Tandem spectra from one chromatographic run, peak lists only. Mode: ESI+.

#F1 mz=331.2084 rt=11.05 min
strong (>30%): 331.2100
medium (5-30%): 287.1511 240.2713 329.1945 329.2345

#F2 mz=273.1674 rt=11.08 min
strong (>30%): 273.1678
medium (5-30%): 127.1137 229.1389

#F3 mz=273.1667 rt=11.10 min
strong (>30%): 273.1659
medium (5-30%): 109.0763 256.2687 171.0813

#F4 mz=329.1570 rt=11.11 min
strong (>30%): 327.3830 183.0642 181.0833 329.1570 215.1281
medium (5-30%): 123.0853 187.2283 137.0596 140.0411 255.1207 287.1503 285.0995 139.0740 184.2077

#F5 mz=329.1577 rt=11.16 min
strong (>30%): 327.3824
medium (5-30%): 123.0417 187.2248 256.1229 245.9591 255.1208 111.0797 165.0527 95.0474 152.9907 329.1555 197.1121 130.1564 183.0644

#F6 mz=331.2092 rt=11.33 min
strong (>30%): 331.2089
medium (5-30%): 245.1370 119.0838 157.1031
weak (<5%): 125.0616 137.0578

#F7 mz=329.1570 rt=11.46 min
strong (>30%): 327.3839 183.0623 121.1032 95.0494
medium (5-30%): 215.1189 255.1185 135.0891 199.1394 123.0435 187.2272 256.1245 95.0996 230.1127 232.2024

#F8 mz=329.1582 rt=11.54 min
strong (>30%): 327.3848 123.0800 327.2537
medium (5-30%): 268.2638 124.9400 221.0730 229.1058 184.0669 195.1014 239.0874 287.1427 97.0626 138.0678 233.0928

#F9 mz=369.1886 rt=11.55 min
strong (>30%): 209.0784 181.0851 114.1334 126.0597 231.1115 197.0766 281.0792 221.1176 325.1819 210.0831 255.1212 163.0745 273.1491

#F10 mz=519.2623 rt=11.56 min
strong (>30%): 519.2649
medium (5-30%): 125.0985 197.0777 263.1569 181.0813 439.2419 179.0674 154.0553 277.0998 198.0836 287.2064 93.0703 140.0730 291.7867

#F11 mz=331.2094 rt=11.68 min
strong (>30%): 331.2086
medium (5-30%): 161.0931 183.0646 329.1545 59.0576 142.0645
weak (<5%): 138.0605 241.2732 109.0614

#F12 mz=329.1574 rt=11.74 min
strong (>30%): 327.3818
medium (5-30%): 181.0867 255.1195 123.0414 186.2185 103.0791 98.0357 227.0894 124.0846 195.1078 120.0821 184.0650 183.0633 187.2204

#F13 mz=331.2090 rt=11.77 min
strong (>30%): 331.2092
medium (5-30%): 91.0581 109.1033 329.1961 196.0414
weak (<5%): 137.0670 256.1203 240.2687 123.0800 290.1510 226.1084 173.0162 195.1410

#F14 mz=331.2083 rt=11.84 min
strong (>30%): 331.2081
medium (5-30%): 215.1260

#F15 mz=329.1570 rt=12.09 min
strong (>30%): 327.3819 187.2216 183.0625 255.1263 186.2186 123.0406 327.2557 329.1605
medium (5-30%): 131.0847 240.0859 138.0678 99.0813 177.0881 188.2256

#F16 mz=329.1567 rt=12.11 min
strong (>30%): 327.3812 329.1560
medium (5-30%): 181.0851 155.0663 225.0716 138.0662 287.1431 233.0858 183.1029 273.9601 183.0624 268.2535 80.0258 188.2301

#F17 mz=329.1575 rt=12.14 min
strong (>30%): 327.3810 123.0452 329.1595
medium (5-30%): 286.9866 326.3741 327.2477 288.2049 58.0683 272.1558 95.0490 192.0392 289.1564 250.9915 139.0722

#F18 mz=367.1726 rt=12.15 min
strong (>30%): 123.0404 367.1761 181.0810 303.1552 123.0782 307.1480 271.0924 181.1570 223.1047 120.0580 77.0391 194.1548

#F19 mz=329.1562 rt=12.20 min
strong (>30%): 327.3800 268.2610 183.0651 137.0575 289.1531
medium (5-30%): 83.0879 107.0095 123.0409 187.2264 80.0243 281.2951 95.0504 126.0263 133.1003

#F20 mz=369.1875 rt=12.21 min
strong (>30%): 123.0422 183.0622 223.0962 107.9741 256.1250 295.1474 182.0881 195.1033 197.0833 297.1625 283.1095

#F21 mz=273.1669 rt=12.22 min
strong (>30%): 273.1678
medium (5-30%): 164.1255 257.2626 137.1350 217.1044 104.1063

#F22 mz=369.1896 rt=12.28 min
strong (>30%): 209.0772 151.1119 126.0245 239.0851 175.0337 157.0992 67.0564 223.0961 97.0654 296.1185 165.0484 244.1720 182.0902 102.1275

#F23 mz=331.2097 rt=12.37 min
strong (>30%): 331.2078
medium (5-30%): 177.0262 329.1928 329.1536 289.1597
weak (<5%): 141.0768 256.1178 83.0106

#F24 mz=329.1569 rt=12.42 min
strong (>30%): 123.0445 327.3826 181.0842 229.1041 255.1291 329.1567 137.0576 283.1355 233.0925 219.0994 245.9565 221.1172 219.2157 287.1448

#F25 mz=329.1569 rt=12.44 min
strong (>30%): 327.3824 183.0617 255.1249
medium (5-30%): 286.9873 287.1463 133.0639 181.0840 245.9562 256.1210 97.0641 239.0891 165.0908 140.0446 237.1022

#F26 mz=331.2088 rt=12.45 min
strong (>30%): 331.2094
medium (5-30%): 240.2687 91.0558 329.1939
weak (<5%): 329.2600 124.0476 202.9765 184.8901 329.2311 257.1366

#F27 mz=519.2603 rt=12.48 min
strong (>30%): 519.2611
weak (<5%): 235.1340 335.1371 247.0880 152.9978 517.4315 235.0941 146.1518 296.1345 263.1541 445.3698 125.0223 173.9842 178.0443

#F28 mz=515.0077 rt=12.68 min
strong (>30%): 186.9947 104.9922 268.9982
weak (<5%): 187.9976

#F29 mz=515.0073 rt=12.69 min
strong (>30%): 186.9948 104.9924 268.9980
weak (<5%): 270.0009 187.9983

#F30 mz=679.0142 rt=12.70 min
strong (>30%): 268.9975 186.9947
medium (5-30%): 433.0039 104.9922 270.0012
weak (<5%): 351.0017

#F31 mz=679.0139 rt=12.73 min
strong (>30%): 268.9978 186.9945
medium (5-30%): 104.9924 433.0038 270.0009 351.0010

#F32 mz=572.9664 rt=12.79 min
strong (>30%): 268.9980 186.9944 104.9928 244.9529
medium (5-30%): 246.9536 164.0277 80.9496 270.0034 187.9983 162.9508 162.0508 245.9577 331.0153 410.9615

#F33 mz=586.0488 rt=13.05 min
strong (>30%): 558.0184 586.0496
medium (5-30%): 559.0196 455.9879 269.9348 227.1084 543.9110 355.9343 243.0320 365.1845 277.9234 302.9798 314.9222 204.0884

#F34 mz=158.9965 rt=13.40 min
strong (>30%): 98.9757
medium (5-30%): 116.9847 64.9817 116.9322 131.0339

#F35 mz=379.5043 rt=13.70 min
strong (>30%): 256.9628
medium (5-30%): 274.9712 257.9677 98.9760 260.9577 275.9760 298.8926 216.9470 338.9705 280.9308 296.8982 298.9183 120.9794 276.0860

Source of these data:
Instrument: impact
Study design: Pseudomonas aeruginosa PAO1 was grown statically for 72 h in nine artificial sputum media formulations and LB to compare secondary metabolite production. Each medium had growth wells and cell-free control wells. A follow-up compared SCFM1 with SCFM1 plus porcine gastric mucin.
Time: 72 h
Medium: LB
Setting: static 24-well plate, 37 C
Run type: medium control
Dataset: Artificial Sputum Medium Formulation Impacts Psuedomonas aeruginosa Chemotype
